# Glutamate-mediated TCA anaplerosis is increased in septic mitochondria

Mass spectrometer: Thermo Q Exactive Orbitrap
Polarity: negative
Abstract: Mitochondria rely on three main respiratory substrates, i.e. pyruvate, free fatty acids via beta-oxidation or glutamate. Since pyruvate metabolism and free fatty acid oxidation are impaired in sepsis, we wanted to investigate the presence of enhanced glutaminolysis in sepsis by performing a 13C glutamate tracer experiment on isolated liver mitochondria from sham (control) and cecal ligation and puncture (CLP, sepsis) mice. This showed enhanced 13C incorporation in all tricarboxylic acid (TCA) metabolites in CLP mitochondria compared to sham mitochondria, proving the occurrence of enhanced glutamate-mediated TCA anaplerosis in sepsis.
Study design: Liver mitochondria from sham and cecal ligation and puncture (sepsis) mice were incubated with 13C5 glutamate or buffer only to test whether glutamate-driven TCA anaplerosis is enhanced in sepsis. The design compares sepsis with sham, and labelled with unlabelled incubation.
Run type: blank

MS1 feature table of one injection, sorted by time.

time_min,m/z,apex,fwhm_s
18.09,320.217,1.5e5,15
18.10,423.199,5.5e5,15
18.11,341.195,2.9e6,15
18.11,505.202,1.4e5,17
18.13,523.288,1.8e5,13
18.14,319.213,8.3e5,15
18.14,230.141,1.4e5,28
18.16,445.181,1.6e5,15
18.17,363.177,1.4e5,15
18.18,119.035,2.0e5,10
18.20,145.087,2.8e6,12
18.22,115.921,5.1e5,4
18.23,103.040,2.9e6,3
18.29,159.100,4.5e5,10
18.29,327.180,1.5e5,14
18.49,119.035,2.4e5,8
18.58,73.030,5.8e5,78
18.60,309.094,1.3e5,20
18.62,227.091,9.7e5,23
18.75,165.020,1.4e6,17
18.76,119.035,2.5e5,13
18.81,226.070,1.3e5,18
18.86,177.056,1.3e5,20
18.94,274.167,1.3e5,24
18.96,127.015,1.6e6,54
18.97,119.035,2.8e5,12
19.05,174.114,5.4e5,66
19.08,150.002,7.2e5,40
19.11,119.035,2.7e5,11
19.12,159.106,1.3e5,10
19.20,99.007,2.4e5,48
19.21,204.971,1.3e5,62
19.22,230.141,1.5e5,27
19.26,114.093,1.6e5,51
19.27,175.098,2.8e6,23
19.27,119.035,3.0e5,5
19.28,260.151,1.9e5,8
19.30,131.072,3.1e5,31
19.34,345.277,3.5e5,9
19.34,297.256,2.1e5,12
19.34,343.298,2.1e5,9
19.35,127.015,1.9e6,22
19.35,113.022,7.0e5,50
19.35,415.319,4.0e5,9
19.35,283.240,2.6e5,8
19.35,189.077,1.5e5,15
19.36,241.193,4.7e5,7
19.36,181.010,4.5e5,41
19.36,246.982,3.6e5,38
19.36,301.251,2.0e5,8
19.37,227.177,4.4e5,9
19.37,285.256,3.2e5,9
19.37,357.277,1.4e5,9
19.37,234.135,1.3e5,189
19.38,357.313,4.3e5,11
19.38,368.155,1.8e5,9
19.39,263.013,6.3e5,40
19.39,303.006,1.8e5,10
19.40,345.016,7.7e5,15
19.40,267.047,2.8e5,86
19.41,305.024,2.5e6,57
19.41,127.002,1.9e6,125
19.41,387.027,1.3e6,34
19.41,291.008,2.7e5,52
19.41,427.020,2.4e5,12
19.42,349.050,2.0e5,48
19.42,529.040,1.8e5,11
19.43,469.031,3.2e5,16
19.44,365.033,1.7e6,14
19.44,269.014,2.4e5,16
19.44,257.102,1.5e5,63
19.44,251.052,1.2e5,80
19.45,447.036,6.9e5,11
19.45,421.003,2.1e5,22
19.45,373.012,1.9e5,41
19.45,351.017,1.8e5,12
19.45,241.094,1.6e5,15
19.45,159.015,1.6e5,15
19.45,407.021,1.5e5,16
19.45,343.038,1.3e5,10
19.45,433.021,1.2e5,11
19.46,283.029,3.2e6,16
19.46,202.027,1.6e6,17
19.46,383.119,3.3e5,18
19.46,284.030,2.9e5,16
19.46,156.991,2.9e5,58
19.46,159.067,2.9e5,28
19.46,209.005,2.6e5,76
19.46,325.018,2.3e5,21
19.46,213.075,1.6e5,52
19.46,409.042,1.3e5,18
19.46,187.010,6.1e5,16
19.46,339.000,3.0e5,20
19.46,185.031,2.9e5,17
19.46,359.016,2.8e5,14
19.46,301.115,2.6e5,20
19.46,241.070,2.3e5,13
19.46,245.052,1.5e5,18
19.46,173.031,1.5e5,15
19.46,271.012,1.3e5,18
